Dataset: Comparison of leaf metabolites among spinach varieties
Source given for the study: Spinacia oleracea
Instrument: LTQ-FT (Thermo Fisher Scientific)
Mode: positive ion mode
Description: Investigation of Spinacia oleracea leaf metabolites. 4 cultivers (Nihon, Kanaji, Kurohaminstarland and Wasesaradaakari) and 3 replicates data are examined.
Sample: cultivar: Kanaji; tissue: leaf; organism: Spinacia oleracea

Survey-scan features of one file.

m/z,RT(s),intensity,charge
810.398,577,1.1e4,2
266.235,577,5.4e3,-
198.097,577,4.5e3,-
377.041,580,2.5e4,-
236.184,580,1.8e4,-
204.086,580,1.0e4,-
143.118,580,6.7e3,-
726.358,581,8.5e3,-
394.325,581,5.4e3,-
540.946,583,1.3e4,-
610.266,583,3.8e3,-
294.264,585,1.4e4,-
304.641,589,7.4e3,-
810.447,589,4.4e3,-
360.150,591,1.8e4,-
1140.653,593,6.1e3,-
469.353,595,1.2e4,-
294.263,595,9.1e3,-
182.080,597,1.2e4,-
1495.708,598,1.9e4,-
381.035,598,1.3e4,-
143.118,598,9.8e3,-
223.107,600,1.6e4,-
394.333,600,1.3e4,-
188.019,602,8.2e3,-
234.061,603,4.6e4,-
423.017,603,3.7e4,-
223.108,603,2.6e4,-
249.206,603,1.8e4,-
1101.694,603,1.7e4,-
375.111,603,1.4e4,-
230.988,603,1.1e4,-
234.059,603,7.3e3,-
374.099,603,5.6e3,-
599.057,605,3.5e4,-
807.061,605,3.4e4,-
193.034,605,2.6e4,-
210.060,605,2.5e4,-
615.034,608,4.4e4,-
376.030,608,1.5e4,-
232.521,608,8.7e3,-
391.284,610,1.4e4,-
906.928,610,1.1e4,-
195.087,610,7.5e3,-
182.081,611,3.4e4,-
204.086,611,8.6e3,-
182.081,615,3.7e4,-
524.197,615,1.8e4,-
188.019,617,4.6e3,-
198.185,625,1.1e4,-
304.640,625,6.9e3,-
332.134,626,1.8e4,-
236.184,626,1.5e4,-
495.113,626,1.4e4,-
143.118,626,7.2e3,-
183.084,626,6.1e3,-
493.116,628,1.4e4,-
173.128,628,1.1e4,-
189.017,628,4.0e3,-
223.108,631,2.8e4,-
377.041,631,2.6e4,-
195.087,631,7.5e3,-
1140.652,635,7.5e3,-
405.207,635,3.4e3,-
249.206,637,1.8e4,-
266.228,637,4.1e3,-
391.284,638,1.4e4,-
294.263,640,1.0e4,-
380.024,640,4.8e3,-
182.082,642,3.2e4,-
810.898,642,1.2e4,-
204.086,642,9.4e3,-
132.102,642,6.6e3,-
173.128,645,4.3e4,-
307.082,645,3.0e4,-
377.041,647,2.2e4,-
173.128,649,3.8e4,-
143.118,649,6.2e3,-
609.265,652,1.2e4,-
308.081,652,1.2e4,-
132.102,654,1.2e4,-
1495.727,654,8.8e3,-
173.128,655,4.5e4,-
182.081,655,2.3e4,-
307.585,655,1.9e4,-
307.078,655,1.2e4,2
236.184,658,1.4e4,-
553.260,658,9.4e3,-
380.032,660,4.2e4,-
377.041,660,2.4e4,-
380.300,660,1.2e4,-
168.065,660,8.3e3,-
375.981,660,3.9e3,-
474.218,663,5.7e3,-
204.086,665,7.6e3,-
143.118,665,6.2e3,-
224.185,667,9.1e3,-
338.253,667,7.4e3,-
223.107,669,1.2e4,-
308.091,669,8.4e3,-
266.232,672,2.5e4,-
377.041,672,2.3e4,-
182.081,672,1.2e4,-
495.114,674,1.1e4,-
249.206,676,1.5e4,-
1139.648,676,8.6e3,-
810.397,678,1.4e4,-
540.946,679,2.1e4,-
391.284,679,1.2e4,-
132.102,679,9.7e3,-
304.640,681,9.8e3,-
223.107,681,9.0e3,-
607.264,681,7.2e3,-
755.062,681,6.5e3,-
198.185,683,9.8e3,-
224.185,686,8.4e3,-
469.353,687,1.4e4,-
182.081,687,8.2e3,-
267.236,687,5.1e3,-
540.611,689,2.6e4,-
249.206,689,1.5e4,-
235.182,689,7.8e3,-
610.261,689,3.3e3,-
376.043,691,8.6e3,-
1118.719,693,2.1e4,1
266.232,695,2.8e4,-
381.035,695,8.6e3,-
470.356,695,7.2e3,-
612.207,696,1.8e4,-
610.210,696,1.1e4,-
382.029,696,7.2e3,-
198.185,699,1.1e4,-
377.041,701,2.7e4,-
611.286,701,1.9e4,-
391.284,701,1.2e4,-
182.081,701,1.1e4,-
753.063,701,8.2e3,-
132.102,703,2.1e4,-
236.184,703,1.6e4,-
811.381,703,6.5e3,-
132.102,705,1.7e4,-
1102.696,705,1.2e4,-
188.019,706,7.3e3,-
380.300,710,4.1e4,-
338.253,710,1.5e4,-
474.217,710,1.4e4,-
132.101,713,2.2e4,-
394.315,713,1.4e4,-
522.379,713,1.3e4,-
1495.714,714,4.0e4,-
810.397,716,2.4e4,-
380.300,722,2.2e4,-
223.109,722,2.1e4,-
380.032,726,3.8e4,-
377.041,726,2.6e4,-
1118.719,728,1.8e4,-
1102.697,728,1.3e4,-
540.946,728,1.2e4,-
610.210,728,1.2e4,-
612.207,730,1.9e4,-
380.032,732,3.4e4,-
380.300,735,3.7e4,-
132.101,735,1.6e4,-
810.376,737,1.9e4,2
412.216,737,1.7e4,-
609.259,737,1.7e4,-
338.253,740,2.1e4,-
609.268,740,1.7e4,-
377.041,744,2.7e4,-
266.232,744,1.9e4,-
376.043,751,1.1e4,-
610.210,751,9.1e3,-
377.041,754,2.3e4,-
612.208,754,1.6e4,-
224.185,757,1.0e4,-
188.019,757,7.0e3,-
298.149,759,1.8e4,-
611.286,761,1.8e4,-
391.284,761,1.6e4,-
538.126,763,3.1e4,-
1139.648,763,1.1e4,-
811.401,765,7.9e3,-
609.299,765,6.0e3,-
266.232,768,3.6e4,-
551.350,768,7.5e3,-
168.101,768,7.3e3,-
377.041,769,2.4e4,1
224.185,769,1.5e4,-
430.191,769,8.0e3,-
143.118,771,6.7e3,-
392.287,773,4.8e3,-
198.185,775,1.2e4,-
168.102,779,9.7e3,-
240.145,781,9.4e3,-
199.189,781,6.5e3,-
188.019,781,6.2e3,-
266.228,781,5.6e3,-
810.447,781,5.4e3,-
249.206,783,1.5e4,-
209.128,783,1.3e4,-
142.097,783,7.4e3,-
377.041,785,2.8e4,-
394.170,785,1.6e4,-
609.262,785,1.1e4,-
1140.653,785,8.1e3,-
236.184,787,1.9e4,-
304.636,787,4.0e3,-
540.946,789,2.5e4,-
173.128,789,2.1e4,-
469.353,789,2.0e4,-
209.128,789,1.2e4,-
269.811,789,5.7e3,-
379.038,791,2.6e4,-
1102.697,791,1.3e4,-
810.934,791,6.0e3,-
810.899,793,1.8e4,-
381.035,793,8.5e3,-
430.192,796,4.3e4,-
142.097,796,7.1e3,-
266.233,798,3.4e4,1
249.205,798,1.5e4,-
294.264,798,1.2e4,-
1120.727,798,7.2e3,-
224.185,800,1.3e4,-
540.946,802,2.3e4,-
380.023,802,5.2e3,-
810.952,803,4.7e3,-
266.232,805,3.5e4,-
414.197,807,1.1e4,-
223.436,807,4.7e3,-
394.322,812,6.8e3,-
377.041,814,2.9e4,-
1118.720,814,2.3e4,1
198.185,814,1.1e4,-
350.101,814,9.7e3,-
188.019,814,4.9e3,-
376.030,816,1.5e4,-
810.450,816,3.9e3,-
266.232,817,4.0e4,-
540.612,817,3.1e4,-
610.266,817,4.9e3,-
224.185,819,1.1e4,-
374.108,821,1.4e4,-
142.097,821,9.2e3,-
195.087,821,6.7e3,-
382.029,821,6.4e3,-
239.139,826,2.2e4,-
249.206,826,1.7e4,-
247.129,826,1.5e4,-
1140.656,826,7.3e3,-
304.641,826,7.0e3,-
374.108,828,4.0e4,-
550.235,831,1.3e4,-
810.933,831,7.9e3,-
166.086,831,6.1e3,-
267.236,831,5.8e3,-
350.102,833,5.6e3,-
142.097,835,1.0e4,-
553.260,835,9.0e3,-
405.459,835,6.1e3,-
610.260,835,3.4e3,-
376.029,838,1.3e4,-
551.351,838,7.2e3,-
266.232,840,3.4e4,-
249.206,840,1.4e4,-
224.185,841,1.4e4,-
198.116,841,2.9e3,-
391.284,843,1.3e4,-
541.280,843,9.9e3,-
566.153,847,1.4e4,-
423.126,847,1.3e4,-
266.232,849,3.7e4,-
385.170,849,2.6e4,-
403.200,849,2.2e4,-
253.128,849,1.2e4,-
198.185,849,1.1e4,-
394.319,849,8.5e3,-
1298.797,849,8.3e3,-
810.434,852,6.6e3,-
811.939,852,4.7e3,-
810.398,853,1.6e4,-
811.381,853,7.8e3,-
359.154,855,4.6e4,-
324.207,855,9.2e3,-
550.249,859,4.4e4,-
664.201,859,1.7e4,-
253.448,859,1.6e4,-
609.299,859,5.7e3,-
637.659,862,4.2e4,-
373.170,862,2.8e4,-
236.183,862,2.0e4,-
811.918,866,2.1e4,-
646.264,866,1.9e4,-
460.193,866,1.9e4,-
378.026,868,1.4e4,-
377.041,870,3.3e4,-
556.362,870,2.2e4,-
810.898,870,1.4e4,-
414.284,872,3.7e4,-
1101.694,872,3.1e4,-
1495.717,872,3.1e4,-
379.038,872,2.7e4,-
103.556,872,1.4e4,-
378.031,874,2.6e4,-
609.258,874,1.4e4,-
166.087,876,2.9e4,-
811.381,877,8.0e3,-
651.451,879,3.4e4,-
651.651,879,3.3e4,-
651.051,879,2.2e4,-
651.852,879,2.2e4,-
384.114,879,1.9e4,-
198.185,879,1.0e4,-
609.264,888,1.3e4,-
355.150,888,8.7e3,-
539.611,888,8.3e3,-
394.333,888,7.3e3,-
810.398,890,2.1e4,-
188.019,890,5.2e3,-
266.232,892,3.9e4,-
224.185,892,1.6e4,-
609.299,892,7.1e3,-
637.044,894,2.0e4,-
249.206,894,1.4e4,-
294.264,894,1.0e4,-
516.229,894,9.5e3,-
220.117,894,6.8e3,-
143.118,894,6.2e3,-
269.814,896,6.9e3,-
469.353,899,1.4e4,-
142.098,899,9.0e3,-
540.601,899,4.7e3,-
377.041,900,3.7e4,-
173.128,900,8.3e3,-
267.236,900,6.5e3,-
236.180,900,3.1e3,-
236.184,902,2.4e4,-
609.262,902,1.2e4,-
711.196,902,9.0e3,-
359.748,902,6.9e3,-
811.436,902,3.7e3,-
746.234,904,2.4e4,1
379.038,904,2.3e4,-
540.946,904,1.9e4,-
729.207,904,1.3e4,-
324.207,904,7.8e3,-
304.641,904,7.1e3,-
448.229,906,1.5e4,-
391.284,906,1.1e4,-
166.086,906,1.0e4,-
143.118,906,6.2e3,-
810.447,906,5.5e3,-
207.112,908,1.0e4,-
195.088,908,7.2e3,-
188.019,908,6.7e3,-
607.264,910,6.6e3,-
470.356,913,8.0e3,-
753.066,913,6.7e3,-
266.232,915,3.8e4,-
448.188,915,2.7e4,-
188.017,915,5.4e3,-
198.185,917,1.2e4,-
235.182,917,9.7e3,-
430.191,917,9.7e3,-
408.689,919,1.2e4,-
414.196,919,6.7e3,-
224.185,921,1.4e4,-
1140.652,921,8.5e3,-
553.595,921,5.9e3,-
1120.727,921,5.2e3,-
377.041,923,2.7e4,-
236.184,924,2.5e4,-
621.276,924,5.4e3,-
612.228,927,1.1e4,-
469.353,927,1.1e4,-
810.899,927,1.1e4,-
324.207,927,8.3e3,-
348.128,927,6.5e3,-
434.724,929,2.0e4,-
368.155,929,1.1e4,-
540.602,929,5.5e3,-
818.409,929,5.3e3,-
166.086,929,4.0e3,-
188.019,931,7.3e3,-
143.118,931,6.8e3,-
380.023,931,3.9e3,-
379.030,931,3.1e3,-
266.232,933,3.5e4,-
496.230,935,1.3e4,-
810.433,935,9.2e3,-
198.185,942,1.4e4,-
142.097,942,1.2e4,-
294.264,942,8.4e3,-
810.399,944,1.7e4,-
810.950,946,3.2e3,-
356.155,948,9.2e3,-
539.620,948,8.4e3,-
143.118,948,7.4e3,-
536.197,950,1.4e4,-
469.353,950,1.4e4,-
